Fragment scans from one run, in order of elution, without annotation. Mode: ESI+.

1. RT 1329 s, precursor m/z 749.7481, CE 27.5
60.0811 2.85
88.1120 4.59
102.1277 100.00
264.2679 1.66

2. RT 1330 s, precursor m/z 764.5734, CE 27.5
60.0812 3.02
102.1277 100.00
184.0734 2.51
623.5054 1.79

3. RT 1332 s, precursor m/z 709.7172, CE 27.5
60.0811 1.30
88.1120 100.00
102.1278 1.30
264.2681 3.96

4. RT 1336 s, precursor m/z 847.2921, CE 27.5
86.0964 3.08
91.0573 2.90
124.9998 1.09
167.0553 10.05
168.0553 1.62
184.0732 100.00
185.0768 5.66
221.0846 1.42
225.0426 11.43
226.0434 3.31
227.0214 1.32
239.0946 18.51
240.0951 6.59
295.1030 3.12
296.1035 1.87
299.0613 7.62
300.0620 3.71
313.1122 1.50
369.1223 1.25
370.1242 1.07

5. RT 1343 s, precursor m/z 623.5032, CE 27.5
57.0702 1.13
60.0446 1.27
67.0544 2.03
71.0856 1.02
79.0541 1.06
81.0699 2.68
83.0855 1.02
93.0698 1.44
95.0855 2.72
107.0854 1.02
109.1011 1.95
121.1010 1.38
135.1168 1.23
250.2528 1.27
251.2567 1.00
252.2682 11.30
253.2717 5.07
264.2681 100.00
265.2715 53.91
282.2787 14.88
283.2818 8.33
337.2733 1.07
340.3559 1.73
587.5944 1.00
605.6058 1.52

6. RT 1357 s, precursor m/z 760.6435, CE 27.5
57.0702 1.36
67.0543 1.42
81.0700 2.39
86.0964 3.73
95.0854 2.01
127.1116 1.64
184.0732 100.00
185.0768 4.00
463.3779 5.17
599.5001 1.49

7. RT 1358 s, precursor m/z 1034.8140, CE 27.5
57.0703 2.93
67.0543 1.02
71.0856 4.59
79.0541 1.13
81.0698 3.80
83.0853 1.07
85.1011 1.18
91.0542 2.11
93.0698 1.24
95.0855 4.84
105.0698 1.33
109.1011 3.44
119.0858 2.80
123.1168 1.39
133.1013 2.50
203.1791 2.70
310.3100 100.00
311.3150 2.17
341.3047 15.21
627.5345 7.30

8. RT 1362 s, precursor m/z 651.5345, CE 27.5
60.0447 1.42
67.0544 1.33
81.0699 2.05
93.0699 1.20
95.0855 2.46
109.1011 1.22
121.1011 1.21
135.1167 1.04
252.2682 11.65
253.2715 4.70
264.2682 100.00
265.2716 43.80
282.2787 16.13
283.2822 6.58
368.3885 1.69
369.3909 1.12
633.6409 1.13

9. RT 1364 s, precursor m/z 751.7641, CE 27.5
60.0811 2.36
88.1121 6.71
102.1277 100.00

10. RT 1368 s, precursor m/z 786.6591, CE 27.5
57.0704 1.58
67.0544 2.48
69.0699 2.59
79.0542 1.03
81.0699 5.61
83.0857 1.71
86.0965 3.09
88.1123 1.10
93.0700 1.43
95.0855 4.53
97.1011 1.07
107.0855 1.73
109.1011 2.85
119.0857 1.06
121.1015 1.80
123.1169 2.02
127.1117 1.05
133.1009 1.23
135.1168 1.79
153.1271 2.18
184.0732 100.00
185.0772 1.66
263.2360 1.31
439.3752 1.10
487.3760 1.07
489.3930 5.79
599.5025 4.11

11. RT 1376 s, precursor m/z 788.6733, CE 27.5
57.0702 1.23
67.0544 3.04
69.0700 1.25
71.0857 1.67
81.0699 4.97
83.0854 1.15
85.1010 1.27
86.0964 3.34
93.0700 1.59
95.0855 5.23
109.1011 2.65
121.1011 1.89
123.1166 2.01
124.9997 1.20
135.1167 1.20
137.1322 1.31
155.1430 3.20
184.0732 100.00
185.0769 4.86
263.2366 1.80
491.4095 10.11
599.5046 3.19

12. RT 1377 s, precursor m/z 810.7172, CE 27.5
57.0703 2.02
67.0544 1.29
69.0700 1.84
71.0856 1.93
81.0699 2.74
83.0855 2.37
85.1012 1.25
86.0963 3.38
95.0856 3.52
97.1012 1.85
109.1012 1.88
121.1009 1.24
123.1165 1.56
124.9997 1.30
153.1273 1.57
181.1588 1.50
184.0732 100.00
185.0766 1.82
239.2372 1.29
265.2525 1.19
313.2734 3.10
339.2881 2.00
381.3005 1.09
465.3950 1.87
493.4238 2.15
549.4882 1.45
577.5189 10.24

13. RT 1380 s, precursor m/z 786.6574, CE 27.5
55.0546 1.01
57.0703 1.35
69.0700 1.31
79.0543 1.66
81.0700 2.19
83.0854 1.10
86.0964 3.41
93.0699 1.85
95.0855 2.30
97.1012 1.21
109.1011 1.55
121.1012 1.94
135.1166 1.11
184.0732 100.00
185.0769 1.61
603.5336 1.81

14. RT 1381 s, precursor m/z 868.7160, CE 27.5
57.0703 1.20
74.0965 100.00

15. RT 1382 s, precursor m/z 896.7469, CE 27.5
60.0811 2.97
85.1011 1.19
102.1277 100.00

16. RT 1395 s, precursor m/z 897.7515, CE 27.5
60.0811 2.75
71.0856 1.23
74.0963 3.07
85.1011 2.69
95.0855 1.46
102.1277 100.00
103.1310 9.67
109.1010 1.63

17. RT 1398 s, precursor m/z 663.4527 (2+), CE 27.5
55.0293 4.36
57.0703 7.03
61.2584 3.82
71.0856 5.80
81.0698 7.40
83.0856 4.11
85.1012 4.32
95.0855 8.45
97.1013 2.18
109.1012 5.79
123.1168 3.98
136.0618 3.28
337.2745 9.97
339.2880 5.88
341.3045 11.72
342.3079 6.35
412.7704 7.55
439.2032 15.10
454.8151 6.73
495.2654 100.00
496.8630 6.31
497.8629 3.62
511.8494 4.35
538.9094 5.76
551.3281 79.00
607.3897 32.74
628.5320 3.37
663.4472 3.59

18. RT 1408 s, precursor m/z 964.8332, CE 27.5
81.0699 1.72
88.1121 100.00
89.1154 2.08
102.1276 10.27

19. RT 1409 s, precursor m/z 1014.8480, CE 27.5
60.0811 2.42
88.1121 100.00
102.1277 2.15
184.0726 1.74

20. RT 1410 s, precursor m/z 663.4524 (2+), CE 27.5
55.0264 2.11
55.0292 4.06
57.0702 5.25
61.2585 4.27
71.0854 3.64
81.0698 3.91
85.1010 1.90
95.0854 6.17
97.1012 4.66
102.1274 2.01
109.1014 4.63
337.2721 4.43
341.3044 11.13
342.3089 4.72
399.7615 2.00
412.7686 5.79
427.7549 5.00
439.2036 15.25
454.8170 7.02
469.8054 2.27
495.2654 100.00
496.8622 7.23
511.8521 3.82
538.9116 7.01
539.9095 4.09
551.2427 2.15
551.3286 77.98
607.3896 33.18

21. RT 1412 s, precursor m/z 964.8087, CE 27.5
60.0811 4.56
88.1120 17.70
102.1276 100.00

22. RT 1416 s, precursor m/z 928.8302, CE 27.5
60.0811 2.92
74.0964 2.11
102.1277 100.00
103.1305 1.01

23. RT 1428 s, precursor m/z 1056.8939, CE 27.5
60.0812 2.79
102.1277 100.00
184.0732 11.11

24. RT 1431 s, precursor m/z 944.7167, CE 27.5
57.0703 1.63
67.0544 3.11
71.0856 1.20
79.0542 2.03
81.0698 4.78
83.0854 1.31
85.1011 1.05
88.1120 100.00
89.1152 13.35
91.0542 2.10
93.0697 2.48
95.0855 4.32
97.1011 1.08
102.1277 4.23
105.0698 1.95
107.0854 1.93
109.1011 2.74
117.0699 1.20
119.0855 2.20
121.1010 1.85
131.0854 1.43
133.1011 2.33
135.1164 1.46
203.1782 1.49
313.2735 1.27
599.5046 1.87
623.5033 1.26

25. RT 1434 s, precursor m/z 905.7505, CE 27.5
60.0811 2.78
74.0964 2.91
102.1277 100.00
103.1309 8.79
905.7449 2.58

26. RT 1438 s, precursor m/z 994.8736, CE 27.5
88.1121 100.00
89.1153 4.77
102.1277 3.14
114.0662 2.33

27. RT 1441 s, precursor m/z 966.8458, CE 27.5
59.0607 9.34
60.0558 1.30
60.0811 16.93
88.1121 100.00

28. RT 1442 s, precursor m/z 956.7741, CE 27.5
60.0811 3.48
74.0965 4.88
88.1121 4.41
102.1277 100.00

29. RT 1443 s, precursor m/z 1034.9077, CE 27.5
60.0811 3.46
102.1277 100.00
103.1310 2.35

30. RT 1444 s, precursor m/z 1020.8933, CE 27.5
88.1121 100.00
89.1153 2.02
102.1276 1.68

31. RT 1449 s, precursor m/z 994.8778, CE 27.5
88.1120 100.00
89.1152 1.03
102.1275 1.30

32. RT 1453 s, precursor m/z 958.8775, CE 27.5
60.0811 3.42
74.0964 2.12
102.1276 100.00

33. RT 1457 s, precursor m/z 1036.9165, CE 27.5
60.0811 3.65
102.1277 100.00
103.1309 4.82

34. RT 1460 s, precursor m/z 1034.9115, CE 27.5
60.0811 3.09
74.0964 5.68
88.1120 1.28
102.1277 100.00

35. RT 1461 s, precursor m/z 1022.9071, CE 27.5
88.1121 100.00
89.1152 1.74
102.1277 2.73

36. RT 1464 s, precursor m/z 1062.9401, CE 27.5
60.0812 2.49
102.1277 100.00
103.1309 1.49
156.1133 2.70

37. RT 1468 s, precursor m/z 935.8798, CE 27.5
55.0546 1.44
57.0339 1.48
57.0702 4.71
60.0811 3.24
67.0543 1.46
69.0700 4.63
71.0856 3.55
74.0964 4.84
75.0998 1.28
81.0699 2.24
83.0855 4.62
85.1011 3.17
95.0855 2.71
97.1011 4.69
102.1276 100.00
103.1309 10.77
109.1011 1.55
111.1168 2.08

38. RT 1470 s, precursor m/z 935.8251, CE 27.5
57.0339 1.06
57.0702 2.29
60.0811 3.41
69.0700 2.34
71.0856 2.38
74.0964 3.08
83.0855 2.47
85.1012 1.67
95.0855 1.27
97.1012 2.71
102.1277 100.00
103.1309 9.65
111.1168 1.07

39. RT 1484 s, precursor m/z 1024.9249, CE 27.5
60.0811 1.32
88.1121 100.00
89.1155 1.43
102.1277 3.18

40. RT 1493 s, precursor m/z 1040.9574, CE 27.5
60.0810 3.80
102.1276 100.00
103.1311 1.62
156.1129 2.72

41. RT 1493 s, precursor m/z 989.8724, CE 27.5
60.0811 3.38
102.1276 100.00
103.1308 9.92

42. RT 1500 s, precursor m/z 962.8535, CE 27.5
57.0339 1.10
57.0703 2.50
60.0811 3.18
71.0856 2.54
74.0965 3.76
85.1012 1.91
88.1121 2.14
102.1277 100.00
103.1308 1.26

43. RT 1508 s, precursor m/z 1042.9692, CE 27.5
60.0811 3.45
102.1277 100.00
103.1311 1.54
111.0916 1.11
156.1134 3.38

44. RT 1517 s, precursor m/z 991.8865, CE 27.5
57.0338 1.74
57.0702 3.78
60.0811 3.48
69.0700 2.21
71.0856 3.84
81.0698 1.20
83.0855 2.65
85.1011 3.56
88.1120 1.46
95.0855 1.28
97.1011 2.71
102.1276 100.00
103.1309 9.36
111.1167 1.78

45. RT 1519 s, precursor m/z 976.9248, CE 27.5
57.0703 1.15
60.0812 2.12
69.0699 1.11
71.0856 1.26
74.0966 1.99
81.0698 1.53
83.0854 1.22
88.0756 1.20
88.1121 100.00
89.1154 1.59
95.0857 1.89
102.1276 2.97

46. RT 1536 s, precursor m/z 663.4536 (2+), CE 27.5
55.0291 3.38
57.0702 3.07
61.2582 2.52
91.8083 3.23
102.1282 2.47
109.1009 2.68
341.3061 17.41
342.3082 7.84
384.7706 4.79
412.7697 14.51
413.7679 2.85
427.7570 3.52
439.2008 10.20
454.8157 13.71
455.8152 6.87
469.8058 3.48
483.8534 2.84
495.2654 100.00
496.8634 10.35
497.8629 2.96
511.8514 10.36
538.9114 12.29
539.9096 5.79
551.2429 2.49
551.3284 79.20
607.3901 31.64
620.9014 3.20
628.5344 3.04

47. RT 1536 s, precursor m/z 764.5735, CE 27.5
60.0810 3.40
88.1121 1.13
102.1277 100.00
623.5032 2.51

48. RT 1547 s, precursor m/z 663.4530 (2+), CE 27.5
55.0290 3.79
57.0702 5.34
61.2581 2.87
71.0856 5.86
81.0701 3.03
91.8075 3.01
95.0856 5.02
341.3044 21.18
342.3079 7.48
400.7677 3.04
412.7686 15.89
427.7550 8.74
439.2021 18.92
454.8156 13.45
455.8175 5.86
469.8058 5.44
483.8544 2.65
495.2657 100.00
496.8661 9.77
497.8630 2.58
511.8491 12.35
525.9020 3.37
538.9105 13.77
539.9133 5.92
551.3288 77.15
607.3902 27.39
620.8972 7.30
663.4504 6.40

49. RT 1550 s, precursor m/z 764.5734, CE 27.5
60.0811 3.04
88.1119 1.08
102.1277 100.00

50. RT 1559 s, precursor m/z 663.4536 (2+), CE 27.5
91.8121 4.91
95.0854 2.57
136.0619 2.94
341.3045 14.29
342.3087 6.67
384.7754 6.23
385.7773 2.58
399.7635 3.07
400.7676 2.92
412.7670 13.96
413.7686 3.42
427.7582 6.70
439.2039 17.25
454.8167 17.70
455.8169 3.17
469.8039 8.33
495.2102 2.65
495.2654 100.00
496.8630 11.33
497.8673 3.41
511.8529 10.95
512.8494 6.79
538.9106 13.15
539.9123 3.82
551.3285 78.17
607.3911 33.91
620.9031 7.84
663.4514 3.41

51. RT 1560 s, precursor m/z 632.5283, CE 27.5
60.0811 1.20
88.1121 1.05
102.1277 100.00

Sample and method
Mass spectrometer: Thermo Q Exactive Orbitrap
Method: positive mode
Run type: pooled QC
Sample: treatment: High Fat Diet; sample source: Heart; material: Heart; genotype: WT
Study: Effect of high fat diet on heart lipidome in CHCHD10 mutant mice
